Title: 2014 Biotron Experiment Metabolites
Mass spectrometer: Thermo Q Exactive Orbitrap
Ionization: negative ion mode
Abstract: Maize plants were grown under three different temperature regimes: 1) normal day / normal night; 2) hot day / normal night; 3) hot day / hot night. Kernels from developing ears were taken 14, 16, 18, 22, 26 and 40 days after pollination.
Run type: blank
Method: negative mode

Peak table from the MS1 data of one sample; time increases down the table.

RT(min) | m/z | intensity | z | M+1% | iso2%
5.68 | 329.8382 | 2.0e4 | - | - | -
5.68 | 218.8535 | 1.7e4 | - | - | -
5.69 | 146.9610 | 8.5e4 | - | - | -
5.69 | 318.8700 | 2.2e4 | - | - | -
5.69 | 317.8949 | 1.9e4 | - | - | -
5.70 | 100.9333 | 9.8e4 | - | - | -
5.72 | 392.8747 | 2.2e4 | - | - | -
5.72 | 242.9057 | 1.9e4 | - | - | -
5.73 | 386.8572 | 1.9e4 | - | - | -
5.73 | 259.9186 | 1.8e4 | - | - | -
5.73 | 190.9044 | 1.7e4 | - | - | -
5.74 | 266.8476 | 2.0e4 | - | - | -
5.74 | 250.9153 | 1.7e4 | - | - | -
5.75 | 75.0081 | 7.5e4 | - | - | -
5.77 | 114.9339 | 1.3e5 | - | - | -
5.77 | 143.0350 | 1.9e4 | - | - | -
5.77 | 329.8385 | 1.7e4 | - | - | -
5.78 | 102.9565 | 1.6e5 | - | - | -
5.79 | 412.8532 | 1.7e4 | - | - | -
5.79 | 396.8808 | 1.6e4 | - | - | -
5.82 | 162.9083 | 2.1e4 | - | - | -
5.82 | 141.0193 | 1.8e4 | - | - | -
5.83 | 169.9453 | 1.8e4 | - | - | -
5.84 | 178.9038 | 2.1e4 | - | - | -
5.84 | 199.8988 | 1.8e4 | - | - | -
5.84 | 112.9727 | 1.8e4 | - | - | -
5.85 | 118.9267 | 7.4e4 | - | - | -
5.85 | 332.8693 | 3.2e4 | - | - | -
5.87 | 102.9565 | 1.8e5 | - | - | -
5.87 | 75.0081 | 7.9e4 | - | - | -
5.87 | 112.9822 | 2.9e4 | - | - | -
5.88 | 136.8944 | 1.7e4 | - | - | -
5.89 | 376.9006 | 2.6e4 | - | - | -
5.89 | 188.8876 | 1.8e4 | - | - | -
5.89 | 72.9924 | 5.9e4 | - | - | -
5.91 | 365.8853 | 2.6e4 | - | - | -
5.92 | 118.9267 | 7.3e4 | - | - | -
5.92 | 112.9724 | 1.8e4 | - | - | -
5.95 | 297.9013 | 1.9e4 | - | - | -
5.95 | 436.8776 | 1.8e4 | - | - | -
5.96 | 272.8897 | 2.6e4 | - | - | -
5.96 | 189.8890 | 1.8e4 | - | - | -
5.97 | 160.9178 | 1.7e4 | - | - | -
5.98 | 112.9723 | 1.8e4 | - | - | -
5.98 | 103.9199 | 1.7e4 | - | - | -
5.98 | 100.0037 | 9.1e4 | - | - | -
5.99 | 88.9786 | 1.6e4 | - | - | -
6.00 | 136.8944 | 2.1e4 | - | - | -
6.00 | 125.0243 | 1.8e4 | - | - | -
6.00 | 102.9565 | 1.9e5 | - | - | -
6.00 | 170.9414 | 1.8e5 | - | - | -
6.00 | 145.9307 | 1.3e5 | - | - | -
6.00 | 197.9398 | 1.0e5 | - | - | -
6.00 | 180.9235 | 9.5e4 | - | - | -
6.00 | 75.0081 | 8.0e4 | - | - | -
6.00 | 266.9232 | 7.3e4 | - | - | -
6.00 | 188.9075 | 4.9e4 | - | - | -
6.00 | 170.8706 | 4.4e4 | - | - | -
6.00 | 161.8939 | 2.3e4 | - | - | -
6.00 | 143.0349 | 1.9e4 | - | - | -
6.00 | 186.9390 | 1.8e4 | - | - | -
6.01 | 202.9608 | 1.8e4 | - | - | -
6.02 | 314.8739 | 1.8e4 | - | - | -
6.03 | 100.9333 | 9.0e4 | - | - | -
6.03 | 158.8930 | 1.6e4 | - | - | -
6.04 | 100.0037 | 1.0e5 | - | - | -
6.04 | 85.0038 | 2.4e4 | - | - | -
6.04 | 318.8693 | 2.1e4 | - | - | -
6.04 | 118.9267 | 7.2e4 | - | - | -
6.04 | 396.8912 | 1.8e4 | - | - | -
6.04 | 92.9745 | 1.8e4 | - | - | -
6.04 | 165.8943 | 1.7e4 | - | - | -
6.05 | 103.0033 | 2.4e4 | - | - | -
6.05 | 133.0143 | 1.8e4 | - | - | -
6.07 | 242.8995 | 2.6e4 | - | - | -
6.07 | 141.0192 | 1.9e4 | - | - | -
6.09 | 204.9018 | 3.3e4 | - | - | -
6.09 | 386.8574 | 2.1e4 | - | - | -
6.09 | 162.8391 | 2.0e4 | - | - | -
6.10 | 259.9185 | 1.7e4 | - | - | -
6.10 | 310.8571 | 1.7e4 | - | - | -
6.11 | 102.9332 | 2.2e4 | - | - | -
6.13 | 318.8293 | 2.0e4 | - | - | -
6.13 | 118.9268 | 7.5e4 | - | - | -
6.13 | 78.9584 | 2.7e4 | - | - | -
6.15 | 119.0250 | 1.6e4 | - | - | -
6.18 | 318.8694 | 1.6e4 | - | - | -
6.18 | 462.8779 | 3.0e4 | - | - | -
6.20 | 96.9597 | 1.3e5 | - | - | -
6.20 | 100.9333 | 9.9e4 | - | - | -
6.20 | 118.9267 | 8.3e4 | - | - | -
6.20 | 199.9401 | 2.8e4 | - | - | -
6.20 | 78.9585 | 2.5e4 | - | - | -
6.21 | 248.9184 | 7.3e4 | - | - | -
6.21 | 190.8882 | 2.8e4 | - | - | -
6.21 | 384.8614 | 2.8e4 | - | - | -
6.21 | 139.0148 | 1.8e4 | - | - | -
6.21 | 130.0144 | 3.3e4 | - | - | -
6.22 | 88.0035 | 9.5e4 | - | - | -
6.23 | 90.9927 | 2.5e4 | - | - | -
6.25 | 248.8997 | 1.7e4 | - | - | -
6.25 | 118.0298 | 1.6e4 | - | - | -
6.26 | 266.8476 | 2.3e4 | - | - | -
6.26 | 199.9811 | 1.7e4 | - | - | -
6.27 | 142.9749 | 3.6e4 | - | - | -
6.28 | 78.9585 | 2.3e4 | - | - | -
6.28 | 208.9348 | 2.3e4 | - | - | -
6.28 | 118.9267 | 7.0e4 | - | - | -
6.28 | 190.9044 | 2.2e4 | - | - | -
6.29 | 136.8943 | 2.2e4 | - | - | -
6.30 | 116.9472 | 1.7e4 | - | - | -
6.32 | 396.8915 | 2.1e4 | - | - | -
6.33 | 137.0355 | 2.3e4 | - | - | -
6.33 | 308.8632 | 1.7e4 | - | - | -
6.34 | 112.9724 | 2.4e4 | - | - | -
6.35 | 118.9268 | 8.4e4 | - | - | -
6.35 | 75.0081 | 7.1e4 | - | - | -
6.36 | 254.9166 | 1.8e4 | - | - | -
6.36 | 396.8806 | 1.6e4 | - | - | -
6.37 | 125.0243 | 1.9e4 | - | - | -
6.37 | 75.0081 | 7.1e4 | - | - | -
6.37 | 329.8383 | 2.1e4 | - | - | -
6.38 | 402.8983 | 2.8e4 | - | - | -
6.38 | 524.8475 | 1.9e4 | - | - | -
6.39 | 249.9186 | 1.7e4 | - | - | -
6.39 | 335.8908 | 1.7e4 | - | - | -
6.40 | 78.9584 | 2.9e4 | - | - | -
6.40 | 111.0086 | 2.3e4 | - | - | -
6.40 | 443.8301 | 1.8e4 | - | - | -
6.40 | 340.8766 | 1.6e4 | - | - | -
6.41 | 112.9822 | 3.4e4 | - | - | -
6.41 | 123.9020 | 1.9e4 | - | - | -
6.42 | 142.9960 | 1.6e4 | - | - | -
6.43 | 78.9584 | 2.8e4 | - | - | -
6.43 | 96.9597 | 1.3e5 | - | - | -
6.43 | 102.9332 | 2.0e4 | - | - | -
6.44 | 157.0116 | 3.3e4 | - | - | -
6.45 | 114.0195 | 2.4e4 | - | - | -
6.48 | 316.9056 | 2.2e4 | - | - | -
6.49 | 118.9268 | 8.7e4 | - | - | -
6.49 | 98.0243 | 6.6e4 | - | - | -
6.49 | 91.0262 | 2.2e4 | - | - | -
6.50 | 126.8811 | 1.8e4 | - | - | -
6.51 | 127.0149 | 8.0e4 | - | - | -
6.52 | 114.9339 | 1.4e5 | - | - | -
6.52 | 90.9934 | 3.0e4 | - | - | -
6.52 | 75.0081 | 7.5e4 | - | - | -
6.53 | 98.9555 | 1.8e4 | - | - | -
6.54 | 155.9913 | 3.0e4 | - | - | -
6.54 | 266.8476 | 2.0e4 | - | - | -
6.54 | 89.0239 | 9.5e4 | - | - | -
6.54 | 136.8944 | 2.1e4 | - | - | -
6.54 | 433.8723 | 1.6e4 | - | - | -
6.55 | 84.0085 | 4.7e4 | - | - | -
6.55 | 472.8326 | 1.7e4 | - | - | -
6.56 | 254.9165 | 1.7e4 | - | - | -
6.57 | 165.8943 | 2.2e4 | - | - | -
6.57 | 200.9404 | 1.9e4 | - | - | -
6.58 | 427.8583 | 2.0e4 | - | - | -
6.58 | 92.9744 | 1.6e4 | - | - | -
6.59 | 169.9453 | 1.8e4 | - | - | -
6.59 | 327.9057 | 1.7e4 | - | - | -
6.60 | 118.9267 | 7.6e4 | - | - | -
6.60 | 126.0196 | 2.0e4 | - | - | -
6.61 | 334.9108 | 8.0e4 | - | - | -
6.62 | 230.9557 | 8.1e4 | - | - | -
6.62 | 90.9936 | 2.8e4 | - | - | -
6.62 | 352.8534 | 2.7e4 | - | - | -
6.62 | 112.9726 | 2.0e4 | - | - | -
6.62 | 102.9332 | 1.7e4 | - | - | -
6.64 | 100.9333 | 1.5e5 | - | - | -
6.64 | 184.8896 | 1.7e4 | - | - | -
6.65 | 118.9267 | 8.1e4 | - | - | -
6.65 | 96.9597 | 1.4e5 | - | - | -
6.66 | 75.0081 | 8.0e4 | - | - | -
6.66 | 128.9749 | 7.5e4 | - | - | -
6.66 | 200.0564 | 3.3e4 | - | - | -
6.67 | 182.0458 | 1.9e4 | - | - | -
6.67 | 198.9176 | 2.3e4 | - | - | -
6.69 | 141.0193 | 1.8e4 | - | - | -
6.69 | 114.9339 | 1.5e5 | - | - | -
6.69 | 145.9306 | 1.2e5 | - | - | -
6.69 | 147.9469 | 2.3e4 | - | - | -
6.69 | 111.0085 | 2.0e4 | - | - | -
6.69 | 102.9331 | 1.6e4 | - | - | -
6.70 | 146.9610 | 9.6e4 | - | - | -
6.70 | 100.9333 | 1.6e5 | - | - | -
6.70 | 200.9862 | 1.9e4 | - | - | -
6.71 | 98.9065 | 2.1e4 | - | - | -
6.71 | 140.0352 | 1.7e4 | - | - | -
6.72 | 89.0240 | 9.2e4 | - | - | -
6.72 | 101.9334 | 2.2e4 | - | - | -
6.72 | 102.9331 | 1.6e4 | - | - | -
6.73 | 306.0939 | 2.0e4 | - | - | -
6.73 | 75.0080 | 8.5e4 | - | - | -
6.73 | 83.0357 | 1.9e4 | - | - | -
6.74 | 112.9723 | 2.4e4 | - | - | -
6.74 | 92.9745 | 2.3e4 | - | - | -
6.75 | 96.9597 | 1.3e5 | - | - | -
6.75 | 246.0978 | 2.0e4 | - | - | -
